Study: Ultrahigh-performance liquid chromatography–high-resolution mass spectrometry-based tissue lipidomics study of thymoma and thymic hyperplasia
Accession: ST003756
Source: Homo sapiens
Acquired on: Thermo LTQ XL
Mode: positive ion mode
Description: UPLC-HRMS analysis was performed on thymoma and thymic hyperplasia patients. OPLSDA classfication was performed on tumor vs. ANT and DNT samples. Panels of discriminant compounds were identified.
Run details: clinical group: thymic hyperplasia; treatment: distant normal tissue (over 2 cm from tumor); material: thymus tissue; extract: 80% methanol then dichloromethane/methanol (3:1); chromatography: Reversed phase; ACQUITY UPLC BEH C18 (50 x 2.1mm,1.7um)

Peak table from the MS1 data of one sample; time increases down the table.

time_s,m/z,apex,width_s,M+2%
338,275.277,4.1e3,57,-
339,196.154,6.8e3,137,-
339,654.564,4.3e3,13,-
339,502.314,4.2e3,30,-
339,803.595,2.2e3,19,-
339,359.009,2.2e3,69,-
341,111.091,5.4e4,11,-
341,130.158,2.4e4,120,-
341,196.761,6.8e3,13,-
341,1195.817,2.6e3,28,-
342,117.138,3.1e4,119,-
342,771.562,2.9e4,13,11
342,780.551,2.3e4,8,13
342,490.290,4.7e3,12,-
342,198.649,3.7e3,37,-
342,651.564,2.2e3,16,-
343,784.545,2.6e3,11,-
345,600.590,2.9e3,7,-
345,703.572,2.1e3,16,-
346,466.532,1.1e4,8,-
346,386.376,7.7e3,7,-
346,227.164,2.5e3,24,-
346,112.094,2.4e3,11,-
347,388.340,2.9e3,35,-
348,545.457,6.1e3,76,-
348,196.766,4.4e3,7,-
349,470.418,5.5e3,96,-
349,721.582,3.2e3,9,-
349,188.127,2.2e3,87,-
351,902.573,4.6e4,8,12
351,556.563,1.4e4,9,-
351,174.127,3.3e3,17,-
355,540.513,8.7e3,5,-
357,151.061,3.2e3,13,-
359,541.552,7.8e3,8,-
359,764.518,4.0e3,11,-
359,782.598,2.7e3,12,-
359,135.135,2.7e3,9,-
359,171.185,2.2e3,24,-
360,196.760,5.3e3,10,-
360,540.578,3.4e3,4,-
360,139.049,3.4e3,43,-
360,144.981,2.4e3,22,-
362,852.555,1.2e4,10,14
362,566.547,4.0e3,16,-
362,686.553,3.8e3,47,-
362,794.591,2.3e3,43,-
363,652.445,5.2e3,9,-
363,965.735,2.1e3,13,-
364,632.605,4.1e3,59,-
364,524.501,2.8e3,9,-
364,833.237,2.8e3,8,-
364,232.190,2.2e3,8,-
365,156.149,2.8e3,8,-
365,720.569,2.4e3,16,-
366,457.434,2.9e3,37,-
366,536.141,2.9e3,6,-
366,634.621,2.4e3,81,-
367,540.155,5.1e3,15,-
367,906.601,2.1e3,11,-
369,878.572,2.7e4,11,11
369,719.566,5.7e3,10,-
369,564.193,4.4e3,14,-
369,580.574,3.6e3,10,-
370,115.122,5.7e4,18,-
370,429.226,2.3e3,12,-
372,241.252,2.2e4,8,-
372,196.757,4.3e3,5,-
372,494.491,4.2e3,10,-
373,283.299,2.1e4,8,-
373,631.493,1.4e4,8,-
373,586.435,2.9e3,12,-
373,260.222,2.2e3,12,-
374,115.122,5.6e4,6,-
374,100.111,2.2e4,80,-
374,198.653,2.3e3,15,-
374,687.557,2.3e3,46,-
376,760.508,8.2e3,16,-
376,266.284,3.4e3,8,-
377,544.455,2.8e4,37,-
377,538.174,2.4e3,15,-
378,572.486,3.5e4,10,-
378,744.551,1.6e4,10,12
378,740.519,8.5e3,13,-
378,562.516,4.7e3,10,-
378,1194.815,3.5e3,9,-
380,806.566,3.4e4,10,19
381,196.766,5.0e3,9,-
381,714.503,2.8e3,15,-
382,324.216,3.5e4,299,-
382,117.146,2.1e3,37,-
384,576.547,1.2e4,9,-
384,1024.673,8.4e3,10,19
384,661.640,6.7e3,72,-
384,1041.704,2.3e3,5,-
386,582.507,1.3e4,10,-
386,196.761,6.0e3,29,-
386,832.581,4.1e3,14,-
386,770.566,3.4e3,15,-
386,823.507,3.0e3,8,-
